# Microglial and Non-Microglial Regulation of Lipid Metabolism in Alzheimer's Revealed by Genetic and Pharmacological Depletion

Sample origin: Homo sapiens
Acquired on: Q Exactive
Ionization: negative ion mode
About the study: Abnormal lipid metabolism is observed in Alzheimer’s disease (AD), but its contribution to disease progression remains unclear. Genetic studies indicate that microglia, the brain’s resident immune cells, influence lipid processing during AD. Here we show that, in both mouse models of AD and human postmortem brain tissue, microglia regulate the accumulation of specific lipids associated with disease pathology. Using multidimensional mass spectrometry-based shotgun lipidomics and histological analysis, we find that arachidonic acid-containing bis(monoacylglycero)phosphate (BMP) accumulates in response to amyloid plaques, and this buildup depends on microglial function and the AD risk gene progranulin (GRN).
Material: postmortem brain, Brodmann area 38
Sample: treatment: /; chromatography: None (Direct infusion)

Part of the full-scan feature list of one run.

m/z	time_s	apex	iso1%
727.541	140	3.0e5	-
565.515	140	3.0e5	-
834.480	140	3.0e5	-
779.571	140	2.9e5	-
764.517	140	2.9e5	-
795.565	140	2.7e5	-
901.619	140	2.6e5	-
596.466	140	2.6e5	-
710.966	140	2.6e5	-
758.491	140	2.5e5	58
673.475	140	2.4e5	-
822.556	140	2.4e5	-
870.615	140	2.3e5	-
658.376	140	2.2e5	-
607.380	140	2.2e5	-
642.940	140	1.9e5	-
722.464	140	1.8e5	-
744.510	140	1.8e5	-
852.835	141	2.4e5	-
559.947	141	2.2e5	-
699.974	141	2.0e5	69
605.366	141	1.9e5	-
594.373	141	1.9e5	58
592.943	141	1.9e5	-
734.966	141	1.8e5	-
781.527	141	1.8e5	-
844.599	141	1.7e5	-
892.636	142	3.4e5	-
696.473	142	2.4e5	-
821.527	142	2.2e5	-
788.574	142	1.9e5	-
712.479	142	5.7e5	-
760.480	142	3.5e5	-
778.569	143	5.1e5	-
586.491	143	3.0e5	-
628.538	143	2.0e5	-
751.540	143	6.0e5	-
810.556	143	5.6e5	-
714.493	143	4.0e5	-
782.529	143	3.6e5	-
711.974	143	3.1e5	-
710.464	143	2.5e5	-
678.398	143	2.3e5	-
972.826	143	2.2e5	-
701.486	143	1.9e5	-
747.490	143	1.8e5	-
941.796	143	1.7e5	-
888.554	147	5.5e5	-
594.374	147	2.3e5	-
780.524	147	2.2e5	-
914.576	148	3.4e5	-
683.587	148	2.2e5	-
696.473	148	2.1e5	-
742.933	150	1.8e5	-
600.507	150	1.1e6	38
888.557	150	7.0e5	21
598.491	150	5.5e5	40
859.526	150	3.1e5	-
826.552	150	3.0e5	-
760.981	150	2.8e5	-
862.646	150	2.4e5	-
768.524	150	2.0e5	55
788.574	150	2.0e5	-
659.941	150	1.9e5	-
595.381	150	1.8e5	84
572.303	151	8.8e5	-
713.487	151	6.0e5	-
921.645	151	4.8e5	-
810.556	151	4.8e5	-
735.472	151	4.4e5	-
791.533	151	3.2e5	-
730.496	151	3.2e5	-
740.506	151	2.9e5	-
819.510	151	2.9e5	-
807.495	151	2.5e5	-
805.513	151	2.5e5	-
894.617	151	2.4e5	-
701.506	151	2.2e5	41
813.575	151	2.0e5	-
746.506	151	2.0e5	-
854.574	151	1.9e5	-
752.553	151	1.7e5	-
629.368	151	1.9e5	-
728.506	153	2.5e5	-
619.410	158	3.1e6	70
866.583	158	1.5e6	-
834.555	158	1.5e6	-
840.565	158	1.4e6	-
738.997	158	1.3e6	43
749.487	158	1.2e6	84
737.989	158	1.2e6	-
724.981	158	9.9e5	104
773.527	158	9.8e5	75
726.494	158	9.7e5	-
736.981	158	8.8e5	-
888.559	158	8.0e5	-
832.507	158	7.1e5	-
723.472	158	6.5e5	-
809.510	158	5.6e5	-
810.557	158	5.4e5	-
908.633	158	5.4e5	20
876.616	158	5.2e5	-
761.486	158	4.9e5	82
713.989	158	4.8e5	-
628.365	158	4.4e5	38
791.532	158	3.6e5	-
779.571	158	3.5e5	-
846.520	158	3.4e5	-
881.510	158	3.3e5	-
818.526	158	3.1e5	-
573.306	158	2.9e5	-
747.973	158	2.7e5	-
788.575	158	2.6e5	-
796.505	158	2.6e5	49
770.526	158	2.5e5	-
844.635	158	2.5e5	-
734.464	158	2.5e5	-
650.397	158	2.5e5	-
862.601	158	2.4e5	-
599.495	158	2.3e5	-
784.507	158	2.2e5	-
834.480	158	2.2e5	-
868.592	158	2.1e5	-
593.366	158	2.1e5	-
860.934	158	2.0e5	-
781.513	158	2.0e5	-
722.507	158	2.0e5	-
828.570	158	1.9e5	-
700.478	158	1.9e5	-
798.557	158	1.8e5	-
751.500	159	7.3e5	50
905.649	159	4.2e5	-
918.655	159	3.8e5	-
749.525	159	2.9e5	-
782.528	159	2.7e5	50
887.840	159	2.3e5	-
606.875	159	2.2e5	62
935.660	159	1.7e5	-
780.523	159	2.2e5	-
888.555	160	6.0e5	-
806.491	161	2.3e5	-
889.569	161	2.1e5	-
901.619	161	2.1e5	-
678.458	161	1.8e5	-
875.603	161	1.8e5	-
839.590	161	1.8e5	-
698.464	167	1.7e5	-
826.552	169	3.2e5	-
700.521	171	3.8e5	-
795.565	171	3.6e5	-
868.595	171	1.9e5	70
783.530	171	1.7e5	-
747.472	173	3.2e5	-
788.575	173	2.3e5	-
746.506	173	2.1e5	-
678.459	173	2.1e5	-
714.492	174	3.3e5	-
752.553	175	1.8e5	60
888.558	177	6.4e5	-
748.479	177	4.7e5	-
710.966	177	2.2e5	-
834.480	177	2.2e5	-
595.883	179	1.7e5	-
840.563	184	1.4e6	-
750.494	184	1.1e6	-
888.555	184	6.0e5	-
735.973	184	3.8e5	-
711.973	184	3.4e5	136
879.599	184	3.3e5	45
877.619	184	3.0e5	-
760.981	184	2.8e5	-
912.560	184	2.2e5	-
678.398	184	2.1e5	-
594.374	184	2.1e5	-
628.538	184	2.0e5	-
605.868	184	1.9e5	-
935.660	184	1.7e5	-
810.557	184	5.6e5	-
900.615	184	5.0e5	-
762.496	184	4.2e5	78
826.544	184	3.9e5	-
587.498	184	2.9e5	-
780.524	184	2.3e5	-
565.533	184	1.8e5	-
875.603	184	1.8e5	-
792.929	185	1.9e5	-
714.996	186	2.1e5	-
722.966	186	1.8e5	-
744.548	189	2.6e5	46
700.521	190	4.2e5	40
821.509	190	4.0e5	-
629.368	190	2.2e5	-
618.373	190	2.1e5	-
764.003	190	2.0e5	-
716.517	190	1.8e5	37
678.459	190	1.8e5	-
599.494	190	2.1e5	-
576.949	190	2.0e5	-
762.497	191	3.0e5	-
862.602	191	2.6e5	-
710.463	191	2.0e5	-
675.935	191	1.7e5	-
620.915	192	3.0e5	-
699.471	192	2.7e5	54
605.868	192	2.0e5	-
760.480	194	2.3e5	-
734.465	194	2.0e5	-
606.874	194	1.9e5	-
840.563	195	1.4e6	-
844.635	195	2.1e5	-
742.532	195	2.2e5	-
683.588	196	2.1e5	-
820.541	196	1.7e5	-
888.556	196	6.2e5	-
818.576	196	3.1e5	-
745.495	196	2.4e5	-
868.598	196	1.9e5	-
701.506	198	2.1e5	-
788.574	201	1.8e5	-
646.608	201	2.0e5	-
683.588	203	2.5e5	-
826.553	203	2.4e5	-
710.966	208	2.1e5	-
659.941	209	2.7e5	-
742.933	209	2.2e5	-
678.398	209	1.7e5	-
780.524	211	2.0e5	-
792.929	214	2.5e5	-
810.558	214	3.1e5	-
826.552	217	3.0e5	-
678.398	217	1.9e5	-
710.463	217	2.4e5	-
788.575	217	1.9e5	-
892.636	218	2.8e5	-
982.835	218	1.8e5	-
678.459	218	1.8e5	-
726.939	219	1.7e5	-
834.480	230	2.5e5	-
728.004	230	5.2e5	-
772.542	230	2.3e5	-
696.473	230	2.2e5	-
780.524	230	1.9e5	-
868.597	231	2.1e5	-
594.374	231	2.2e5	-
810.558	236	3.9e5	-
726.537	238	7.2e5	-
730.496	238	3.2e5	-
746.505	238	1.8e5	-
808.660	238	1.7e5	-
